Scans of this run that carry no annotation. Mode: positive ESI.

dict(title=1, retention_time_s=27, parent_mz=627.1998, data=[(133.050, 141), (153.041, 999), (154.043, 63), (285.083, 118), (624.034, 130)])

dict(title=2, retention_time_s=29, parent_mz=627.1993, data=[(133.050, 154), (153.040, 999), (154.042, 64), (285.083, 143), (624.031, 300), (625.033, 58)])

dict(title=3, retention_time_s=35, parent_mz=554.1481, data=[(260.053, 404), (261.058, 47), (554.147, 999)])

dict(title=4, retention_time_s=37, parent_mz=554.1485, data=[(260.053, 203), (554.146, 999)])

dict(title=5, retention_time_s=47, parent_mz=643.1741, data=[(260.054, 561), (261.060, 40), (406.111, 999), (407.115, 179), (408.119, 57)])

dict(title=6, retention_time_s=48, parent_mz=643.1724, data=[(260.052, 523), (261.057, 88), (330.077, 48), (406.110, 999), (407.107, 190)])

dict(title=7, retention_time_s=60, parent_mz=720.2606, data=[(146.060, 44), (188.071, 999), (189.074, 133), (190.052, 43), (205.097, 403), (206.100, 56), (222.076, 209)])

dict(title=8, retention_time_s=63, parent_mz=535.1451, data=[(162.055, 922), (163.057, 103), (190.050, 637), (222.077, 999), (223.079, 117), (244.058, 751), (245.063, 104), (250.053, 378), (296.041, 139), (317.083, 331)])

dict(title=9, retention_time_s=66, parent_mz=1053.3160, data=[(222.077, 101), (538.154, 999), (539.159, 272)])

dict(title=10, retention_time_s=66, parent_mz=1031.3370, data=[(133.050, 57), (162.055, 104), (190.050, 97), (222.077, 999), (223.079, 147), (384.131, 125)])

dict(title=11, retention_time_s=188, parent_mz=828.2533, data=[(97.028, 123), (151.039, 128), (162.055, 333), (181.051, 40), (190.050, 373), (222.076, 999), (223.078, 166), (247.060, 138), (265.070, 59), (283.082, 46)])

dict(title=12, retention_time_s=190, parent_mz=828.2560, data=[(97.029, 172), (151.039, 181), (162.055, 380), (181.050, 48), (190.050, 387), (222.076, 999), (223.079, 119), (247.060, 167), (265.072, 46), (283.081, 62)])

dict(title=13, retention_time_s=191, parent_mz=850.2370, data=[(97.029, 16), (190.050, 15), (222.074, 30), (223.079, 25), (467.112, 17), (590.123, 15), (688.184, 227), (689.191, 75), (690.201, 19), (850.236, 999)])

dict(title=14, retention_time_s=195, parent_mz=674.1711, data=[(230.045, 56), (392.095, 119), (467.113, 109), (674.170, 999)])

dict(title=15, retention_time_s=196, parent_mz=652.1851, data=[(97.029, 660), (151.040, 571), (162.054, 938), (190.050, 502), (208.060, 999), (209.059, 107), (247.059, 535), (248.065, 112), (265.074, 185), (283.082, 158)])

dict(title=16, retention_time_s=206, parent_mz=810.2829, data=[(129.054, 63), (339.087, 88), (356.114, 999), (357.119, 237), (518.166, 115), (519.168, 41), (664.223, 245), (665.226, 71), (810.285, 163)])

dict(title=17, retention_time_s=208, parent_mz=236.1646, data=[(103.053, 194), (117.069, 193), (131.048, 520), (137.059, 143), (145.064, 335), (149.060, 999), (150.063, 79), (159.081, 82), (163.077, 291), (219.140, 246)])

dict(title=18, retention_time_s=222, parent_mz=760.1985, data=[(85.029, 58), (129.056, 128), (287.056, 172), (303.050, 55), (331.100, 164), (401.118, 67), (477.158, 999), (478.162, 134), (633.112, 222), (634.116, 91)])

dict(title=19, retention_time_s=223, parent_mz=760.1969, data=[(85.029, 66), (129.053, 75), (287.054, 112), (303.048, 48), (331.101, 147), (403.030, 47), (477.158, 999), (478.164, 122), (633.116, 169), (634.112, 78)])

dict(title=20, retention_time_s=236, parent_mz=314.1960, data=[(105.038, 50), (149.057, 82), (151.039, 82), (226.178, 68), (252.196, 243), (254.177, 999), (255.178, 172), (270.206, 234), (296.189, 104), (314.197, 738)])

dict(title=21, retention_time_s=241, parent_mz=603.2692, data=[(227.059, 61), (245.070, 244), (263.080, 536), (264.084, 53), (415.164, 999), (416.168, 198), (417.169, 41), (433.174, 54)])

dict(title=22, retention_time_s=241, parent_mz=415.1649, data=[(209.049, 89), (227.058, 248), (245.070, 881), (246.074, 85), (263.080, 999), (264.085, 75), (415.167, 58)])

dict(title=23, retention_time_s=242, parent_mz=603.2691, data=[(227.057, 65), (245.071, 294), (263.081, 708), (264.085, 50), (281.091, 49), (415.165, 999), (416.166, 221), (433.176, 46)])

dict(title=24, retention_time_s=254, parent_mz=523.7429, data=[(136.075, 999), (137.081, 124), (147.112, 96), (159.092, 249), (181.098, 476), (209.093, 289), (216.112, 76), (247.087, 76), (286.121, 85), (442.239, 86)])

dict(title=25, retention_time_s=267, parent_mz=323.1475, data=[(122.059, 81), (179.132, 93), (206.117, 95), (260.204, 89), (288.197, 316), (289.195, 122), (304.194, 85), (306.208, 999), (307.213, 261), (323.147, 331)])

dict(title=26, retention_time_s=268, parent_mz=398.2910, data=[(70.067, 35), (96.080, 47), (112.077, 67), (194.154, 90), (196.170, 133), (212.166, 35), (248.164, 57), (268.192, 94), (380.283, 80), (398.292, 999)])

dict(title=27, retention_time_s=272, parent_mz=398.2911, data=[(70.065, 62), (96.084, 53), (140.143, 58), (194.155, 81), (196.168, 51), (248.166, 115), (262.175, 38), (268.187, 75), (396.275, 48), (398.289, 999)])

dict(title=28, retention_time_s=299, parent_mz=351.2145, data=[(109.075, 113), (237.159, 150), (317.261, 163), (318.265, 74), (335.268, 999), (336.265, 72), (349.165, 53), (349.199, 52), (349.264, 47), (351.214, 318)])

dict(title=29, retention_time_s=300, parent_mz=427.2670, data=[(118.087, 389), (165.089, 23), (227.131, 25), (425.258, 30), (427.267, 999)])

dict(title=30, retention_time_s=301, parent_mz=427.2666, data=[(118.087, 733), (424.232, 31), (425.249, 122), (427.268, 999)])

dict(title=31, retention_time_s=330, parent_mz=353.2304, data=[(95.089, 44), (351.214, 492), (353.230, 999)])

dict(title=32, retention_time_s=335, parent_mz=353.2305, data=[(93.070, 51), (351.214, 581), (353.230, 999)])

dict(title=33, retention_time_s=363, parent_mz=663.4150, data=[(335.220, 632), (336.222, 229), (349.200, 165), (351.184, 999), (352.189, 246), (353.194, 181), (369.194, 555), (370.199, 97), (622.029, 154), (663.417, 128)])

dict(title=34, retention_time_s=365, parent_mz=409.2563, data=[(141.056, 50), (409.257, 999)])

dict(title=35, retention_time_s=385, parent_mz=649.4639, data=[(335.220, 999), (336.223, 200), (337.233, 124)])

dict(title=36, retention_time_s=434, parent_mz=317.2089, data=[(107.083, 52), (317.208, 999)])

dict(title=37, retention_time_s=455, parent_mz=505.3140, data=[(109.099, 44), (167.104, 50), (211.094, 628), (212.096, 80), (317.207, 381), (318.212, 112), (405.228, 46), (503.327, 54), (505.317, 999)])

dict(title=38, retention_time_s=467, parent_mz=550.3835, data=[(104.107, 213), (125.001, 54), (184.073, 999), (185.076, 74), (367.317, 46), (532.379, 56), (550.389, 344)])

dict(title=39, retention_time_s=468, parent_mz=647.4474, data=[(155.008, 41), (212.165, 39), (229.143, 85), (335.220, 241), (336.229, 60), (337.271, 41), (351.208, 85), (353.241, 38), (645.435, 285), (647.451, 999)])

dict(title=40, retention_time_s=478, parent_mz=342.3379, data=[(280.265, 78), (283.263, 999), (284.268, 215), (298.275, 132), (342.340, 51)])

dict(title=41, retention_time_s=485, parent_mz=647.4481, data=[(184.074, 677), (335.220, 426), (336.226, 87), (337.230, 52), (351.207, 83), (353.228, 119), (445.259, 105), (644.423, 105), (645.431, 458), (647.447, 999)])

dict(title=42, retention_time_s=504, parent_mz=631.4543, data=[(317.208, 171), (319.220, 82), (335.216, 188), (336.215, 62), (337.232, 66), (351.216, 54), (353.226, 160), (628.428, 66), (629.435, 637), (631.452, 999)])

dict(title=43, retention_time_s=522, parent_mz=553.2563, data=[(184.075, 35), (550.633, 56), (551.389, 34), (553.257, 999)])

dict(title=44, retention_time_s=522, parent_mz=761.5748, data=[(184.073, 999), (185.073, 71), (203.181, 47), (233.152, 44), (245.152, 42), (435.330, 64), (758.568, 41), (759.470, 42)])

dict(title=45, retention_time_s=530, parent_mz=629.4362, data=[(293.219, 80), (317.206, 393), (318.213, 115), (333.210, 73), (335.217, 274), (351.212, 64), (353.230, 84), (626.429, 72), (627.423, 175), (629.440, 999)])

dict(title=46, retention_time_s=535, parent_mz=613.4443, data=[(126.057, 33), (138.056, 47), (168.064, 43), (317.209, 157), (319.231, 52), (595.436, 440), (596.435, 211), (597.437, 55), (611.425, 123), (613.442, 999)])

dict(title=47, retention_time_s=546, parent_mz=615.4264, data=[(317.207, 35), (318.207, 35), (319.226, 29), (335.222, 109), (336.222, 25), (597.447, 76), (598.449, 40), (612.433, 164), (613.442, 208), (615.424, 999)])

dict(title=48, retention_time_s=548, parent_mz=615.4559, data=[(317.207, 69), (319.224, 130), (333.210, 47), (335.216, 200), (336.225, 61), (597.447, 344), (598.456, 121), (612.433, 268), (613.443, 869), (615.458, 999)])

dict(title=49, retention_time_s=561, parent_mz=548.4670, data=[(137.060, 509), (151.074, 999), (152.078, 130), (165.090, 96), (277.213, 55), (417.373, 265), (418.374, 62), (431.390, 231), (432.396, 81), (546.425, 56)])

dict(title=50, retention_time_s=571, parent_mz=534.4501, data=[(116.070, 356), (137.060, 999), (138.062, 86), (151.077, 85), (417.372, 517), (418.378, 146), (431.391, 66), (532.431, 41)])

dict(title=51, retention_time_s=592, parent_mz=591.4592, data=[(137.059, 132), (235.132, 162), (245.151, 57), (279.232, 96), (333.203, 150), (335.218, 547), (336.221, 152), (431.391, 55), (589.440, 135), (591.461, 999)])

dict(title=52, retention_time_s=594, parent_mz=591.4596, data=[(137.061, 98), (151.077, 101), (235.134, 124), (279.231, 82), (293.213, 71), (333.206, 156), (335.221, 567), (431.388, 73), (589.442, 367), (591.460, 999)])

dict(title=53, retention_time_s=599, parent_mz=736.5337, data=[(184.073, 10), (482.307, 5), (733.545, 8), (734.563, 6), (736.534, 999)])

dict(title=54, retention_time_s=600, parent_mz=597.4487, data=[(151.075, 14), (317.209, 119), (318.213, 24), (319.223, 5), (431.390, 11), (597.449, 999)])

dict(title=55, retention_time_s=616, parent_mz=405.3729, data=[(85.103, 48), (107.048, 44), (123.046, 40), (125.059, 387), (126.065, 59), (137.059, 45), (138.069, 74), (141.056, 71), (151.077, 34), (405.373, 999)])

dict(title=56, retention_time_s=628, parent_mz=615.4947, data=[(109.101, 385), (131.082, 395), (137.128, 474), (149.132, 457), (263.237, 480), (335.260, 671), (337.277, 623), (363.171, 999), (419.237, 634), (597.492, 937)])

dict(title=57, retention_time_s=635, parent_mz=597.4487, data=[(279.234, 47), (306.281, 44), (314.281, 48), (317.209, 636), (318.214, 112), (319.224, 56), (320.289, 50), (497.357, 34), (558.012, 58), (597.448, 999)])

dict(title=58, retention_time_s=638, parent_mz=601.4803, data=[(306.280, 23), (308.297, 47), (319.224, 135), (320.229, 21), (321.239, 22), (403.358, 20), (411.359, 26), (598.450, 18), (599.465, 91), (601.480, 999)])

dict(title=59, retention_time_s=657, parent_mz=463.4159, data=[(419.389, 260), (420.394, 79), (421.398, 11), (445.403, 33), (463.414, 999)])

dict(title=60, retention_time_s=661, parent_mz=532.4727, data=[(137.060, 999), (138.064, 96), (151.076, 57), (154.087, 323), (155.093, 50), (262.253, 394), (263.258, 65), (280.265, 138), (336.803, 45), (532.476, 180)])

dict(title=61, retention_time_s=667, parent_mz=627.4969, data=[(347.257, 119), (348.258, 28), (542.012, 85), (624.033, 679), (625.031, 73), (625.480, 41), (627.495, 999)])

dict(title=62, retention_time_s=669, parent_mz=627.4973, data=[(319.227, 44), (347.255, 50), (375.246, 46), (542.011, 73), (560.026, 65), (624.032, 999), (625.037, 153), (627.498, 204)])

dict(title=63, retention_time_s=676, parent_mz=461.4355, data=[(105.071, 70), (122.095, 40), (125.058, 228), (137.060, 58), (151.076, 133), (458.433, 87), (461.435, 999)])

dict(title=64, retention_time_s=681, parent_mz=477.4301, data=[(151.075, 28), (433.405, 237), (434.407, 122), (459.418, 71), (477.431, 999)])

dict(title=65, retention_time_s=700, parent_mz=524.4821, data=[(81.068, 63), (95.087, 101), (105.070, 999), (106.073, 121), (120.079, 72), (122.098, 669), (123.097, 115), (381.327, 86), (522.597, 465), (524.483, 644)])

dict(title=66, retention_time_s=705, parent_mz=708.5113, data=[(439.203, 84), (495.265, 651), (496.269, 212), (551.329, 898), (552.332, 335), (607.391, 999), (608.396, 418), (663.454, 967), (664.458, 425), (665.459, 122)])

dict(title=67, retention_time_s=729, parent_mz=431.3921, data=[(165.092, 64), (429.322, 48), (431.389, 999)])

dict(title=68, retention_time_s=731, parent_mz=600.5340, data=[(151.075, 999), (152.079, 146), (168.101, 427), (169.104, 65), (306.280, 55)])

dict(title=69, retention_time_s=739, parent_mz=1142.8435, data=[(245.223, 169), (263.234, 237), (281.250, 107), (307.265, 920), (308.268, 188), (570.368, 145), (570.871, 107), (833.474, 136), (1139.738, 131), (1142.844, 999)])

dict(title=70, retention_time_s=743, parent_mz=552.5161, data=[(95.087, 44), (105.069, 367), (122.096, 349), (123.110, 74), (550.628, 999), (552.517, 414)])

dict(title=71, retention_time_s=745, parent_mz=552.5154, data=[(105.070, 387), (122.098, 261), (470.436, 54), (550.628, 999), (552.512, 392)])

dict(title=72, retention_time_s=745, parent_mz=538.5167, data=[(282.279, 999), (283.283, 144), (300.289, 164), (426.796, 64), (536.609, 43)])

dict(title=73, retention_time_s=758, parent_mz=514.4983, data=[(105.070, 496), (122.096, 401), (514.498, 999)])

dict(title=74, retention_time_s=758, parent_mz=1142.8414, data=[(263.235, 286), (307.263, 596), (308.269, 129), (570.366, 146), (570.875, 128), (833.476, 170), (877.493, 98), (1139.723, 103), (1140.729, 90), (1142.844, 999)])

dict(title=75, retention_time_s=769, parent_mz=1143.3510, data=[(245.228, 71), (263.239, 171), (281.247, 57), (307.264, 440), (308.265, 125), (570.868, 73), (833.473, 124), (834.456, 50), (1139.730, 55), (1143.353, 999)])

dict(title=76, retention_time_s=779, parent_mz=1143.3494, data=[(133.083, 52), (263.235, 140), (307.262, 477), (308.264, 130), (570.370, 90), (570.865, 52), (571.376, 56), (833.476, 125), (1139.713, 64), (1143.342, 999)])

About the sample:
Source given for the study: food metagenome
Acquired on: maXis
Study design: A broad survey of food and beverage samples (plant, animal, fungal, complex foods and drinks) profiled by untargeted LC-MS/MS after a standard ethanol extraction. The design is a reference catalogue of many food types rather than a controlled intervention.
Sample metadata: extract: ethanol-water (19:1); food category: food_source_plant; method: C18 reverse phase UHPLC, ESI positive, Bruker maXis impact HD; material: Quinoa_raw; setting: solid material, frozen
Dataset: GFOP - Food - Beverage - Data set 1
